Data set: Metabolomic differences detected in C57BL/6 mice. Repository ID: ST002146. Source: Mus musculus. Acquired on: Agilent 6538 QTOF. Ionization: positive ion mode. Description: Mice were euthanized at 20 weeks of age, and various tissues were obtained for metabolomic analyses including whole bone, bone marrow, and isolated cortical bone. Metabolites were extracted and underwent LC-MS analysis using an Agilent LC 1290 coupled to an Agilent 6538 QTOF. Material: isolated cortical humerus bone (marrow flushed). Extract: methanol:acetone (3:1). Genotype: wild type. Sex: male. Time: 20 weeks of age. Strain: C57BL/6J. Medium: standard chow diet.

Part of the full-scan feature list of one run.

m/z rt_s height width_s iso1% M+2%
105.008 1238 1.2e3 22 - -
114.951 1242 3.5e3 26 - -
149.901 1242 2.4e3 41 - -
161.977 1242 1.8e3 93 - -
126.957 1242 1.5e3 12 - -
143.995 1242 1.4e3 52 - -
114.088 1242 1.2e3 57 - -
144.990 1244 1.2e3 49 - -
250.174 1244 1.1e3 41 - -
142.974 1245 2.5e3 18 - -
193.991 1245 2.1e3 15 - -
381.291 1246 1.5e3 52 - -
204.884 1246 1.4e3 50 - -
277.210 1246 1.3e3 84 - -
1559.910 1246 1.2e3 64 - -
168.951 1248 2.6e3 42 - -
136.927 1249 5.0e3 18 - -
267.113 1249 1.3e3 41 - -
231.905 1252 2.0e3 11 - -
137.962 1253 2.4e3 57 - -
244.910 1253 1.9e3 12 - -
134.940 1255 2.6e3 41 - -
111.940 1255 1.6e3 16 - -
120.078 1255 1.4e3 19 - -
146.077 1255 1.4e3 20 - -
114.955 1256 3.3e3 29 - -
102.053 1256 1.8e3 40 - -
111.943 1256 1.8e3 14 - -
173.076 1256 1.3e3 19 - -
126.957 1257 1.5e3 14 - -
130.922 1259 4.5e3 60 - -
120.968 1259 4.4e3 7 - -
158.976 1259 2.7e3 7 - -
150.912 1259 1.8e3 11 - -
1543.938 1259 1.2e3 110 - -
217.954 1260 1.6e3 23 - -
305.154 1260 1.5e3 15 - -
297.164 1260 1.2e3 44 - -
285.271 1261 1.9e3 12 - -
153.000 1261 1.6e3 22 - -
297.158 1261 1.5e3 16 - -
259.108 1261 1.3e3 12 - -
176.926 1264 6.3e3 159 - -
193.991 1264 2.3e3 27 - -
134.988 1266 2.0e3 16 - -
149.042 1267 2.2e3 46 - -
110.067 1267 1.7e3 18 - -
158.972 1268 2.7e3 26 - -
151.918 1268 1.4e3 49 - -
240.958 1268 1.3e3 25 - -
198.909 1268 1.3e3 12 - -
217.103 1270 4.2e3 53 - -
167.913 1270 2.0e3 5 - -
204.884 1271 1.1e3 11 - -
425.210 1272 1.7e3 75 - -
105.068 1272 1.4e3 25 - -
215.083 1272 1.4e3 20 - -
383.201 1274 1.3e3 12 - -
353.263 1275 2.8e3 72 - -
214.910 1275 2.8e3 14 - -
156.957 1276 2.1e3 11 - -
269.129 1276 1.2e3 11 - -
205.905 1278 1.3e3 23 - -
347.125 1278 1.2e3 40 - -
257.242 1279 4.5e3 366 - -
285.276 1279 3.0e3 14 - -
413.261 1279 2.8e3 270 36 -
130.998 1281 3.0e3 15 - -
217.097 1282 4.2e3 18 - -
126.062 1282 1.6e3 23 - -
285.271 1285 2.6e3 19 - -
248.893 1286 1.5e3 22 - -
319.219 1287 1.2e3 12 - -
137.106 1290 2.0e3 12 - -
239.234 1290 1.2e3 60 - -
131.927 1294 1.7e3 16 - -
301.140 1294 1.4e3 15 - -
262.918 1297 1.1e3 34 - -
269.129 1298 1.4e3 10 - -
215.083 1298 1.2e3 12 - -
114.951 1300 1.9e3 19 - -
132.099 1300 1.5e3 26 - -
126.957 1302 1.8e3 12 - -
114.955 1302 1.3e3 18 - -
297.164 1302 1.3e3 45 - -
100.953 1304 6.5e3 45 - -
217.103 1304 4.4e3 30 - -
102.951 1305 2.0e3 18 - -
414.832 1305 1.5e3 8 - -
124.963 1308 4.1e3 14 - -
139.104 1309 1.6e3 11 - -
111.940 1312 1.8e3 11 - -
550.620 1312 1.2e3 14 - -
215.119 1313 1.5e3 16 - -
142.945 1315 1.3e3 25 - -
334.879 1316 1.7e3 19 - -
200.950 1317 2.0e3 12 - -
760.764 1317 1.3e3 10 - -
164.925 1319 5.6e3 34 - -
305.148 1319 1.9e3 31 - -
592.806 1319 1.5e3 20 - -
437.183 1320 5.0e3 14 - -
184.887 1320 2.4e3 8 - -
930.710 1320 1.5e3 15 - -
413.891 1320 1.5e3 30 - -
249.904 1320 1.4e3 8 - -
420.853 1321 3.6e3 19 - -
532.844 1321 2.5e3 15 - -
760.755 1321 2.4e3 7 - -
422.846 1321 2.1e3 15 - -
733.737 1321 1.7e3 15 - -
565.788 1321 1.3e3 19 - -
524.791 1321 1.2e3 16 - -
146.077 1321 1.2e3 11 - -
735.736 1321 1.2e3 19 - -
447.872 1323 3.4e3 16 - -
269.860 1323 1.9e3 22 - -
393.833 1323 1.7e3 19 - -
702.804 1323 1.7e3 11 - -
621.746 1323 1.3e3 14 - -
277.917 1324 6.9e3 15 - -
437.190 1324 5.6e3 14 - -
590.809 1324 3.0e3 22 - -
354.840 1324 1.5e3 16 - -
845.735 1324 1.5e3 15 - -
507.825 1324 1.5e3 25 - -
256.261 1324 1.4e3 10 - -
269.129 1324 1.1e3 10 - -
335.872 1325 5.8e3 20 - -
505.829 1325 4.3e3 15 - -
617.824 1325 2.6e3 14 - -
308.859 1325 2.4e3 22 - -
478.807 1325 2.2e3 22 - -
563.787 1325 2.1e3 18 - -
337.870 1325 2.1e3 19 - -
648.760 1325 2.1e3 18 27 58
439.812 1325 1.7e3 16 - -
395.830 1325 1.4e3 16 - -
480.811 1325 1.3e3 19 - -
337.097 1325 1.3e3 10 - -
694.741 1325 1.1e3 15 - -
192.941 1327 7.0e3 20 - -
362.890 1327 6.1e3 19 - -
250.900 1327 4.4e3 23 - -
295.147 1327 2.4e3 133 - -
310.855 1327 1.9e3 23 - -
116.102 1328 1.7e3 12 - -
218.103 1328 1.5e3 94 - -
161.101 1330 2.9e3 34 - -
260.925 1330 2.2e3 25 - -
233.072 1330 1.4e3 25 - -
252.893 1330 1.4e3 5 - -
345.902 1330 1.2e3 22 - -
113.105 1330 1.2e3 31 - -
192.155 1331 7.9e3 75 16 -
158.066 1331 2.7e3 29 - -
165.922 1331 2.3e3 30 - -
114.088 1331 1.6e3 34 - -
328.917 1331 1.5e3 18 - -
333.156 1331 1.3e3 8 - -
283.833 1331 1.2e3 20 - -
174.143 1332 4.2e3 108 - -
180.147 1332 1.7e3 12 - -
146.081 1332 1.6e3 22 - -
318.884 1332 1.5e3 23 - -
338.337 1334 2.7e3 18 21 -
215.083 1334 2.5e3 10 - -
231.053 1334 2.0e3 10 - -
289.119 1334 2.0e3 18 - -
189.134 1334 1.7e3 23 - -
223.878 1334 1.4e3 26 - -
386.873 1334 1.2e3 27 - -
184.108 1334 1.2e3 22 - -
437.183 1335 8.1e3 8 43 -
175.118 1335 3.6e3 18 - -
250.895 1335 1.7e3 11 - -
233.906 1336 2.2e3 23 - -
172.089 1336 1.6e3 48 - -
199.125 1336 1.4e3 35 - -
173.076 1336 1.3e3 14 - -
190.039 1338 1.5e3 67 - -
267.113 1338 1.2e3 8 - -
365.127 1338 1.1e3 11 - -
217.103 1339 9.2e3 22 - -
453.164 1339 1.7e3 29 - -
355.279 1339 1.5e3 46 - -
156.135 1339 1.4e3 34 - -
303.135 1339 1.2e3 30 - -
132.075 1339 1.1e3 8 - -
305.154 1340 5.5e3 123 - -
162.992 1340 3.7e3 10 - -
184.883 1342 7.7e3 49 - -
175.952 1342 2.9e3 26 - -
213.139 1342 2.3e3 20 - -
658.817 1342 1.5e3 30 - -
190.899 1342 1.4e3 12 - -
396.904 1342 1.3e3 12 - -
753.826 1342 1.1e3 10 - -
522.586 1343 2.5e3 12 - -
231.058 1343 1.7e3 35 - -
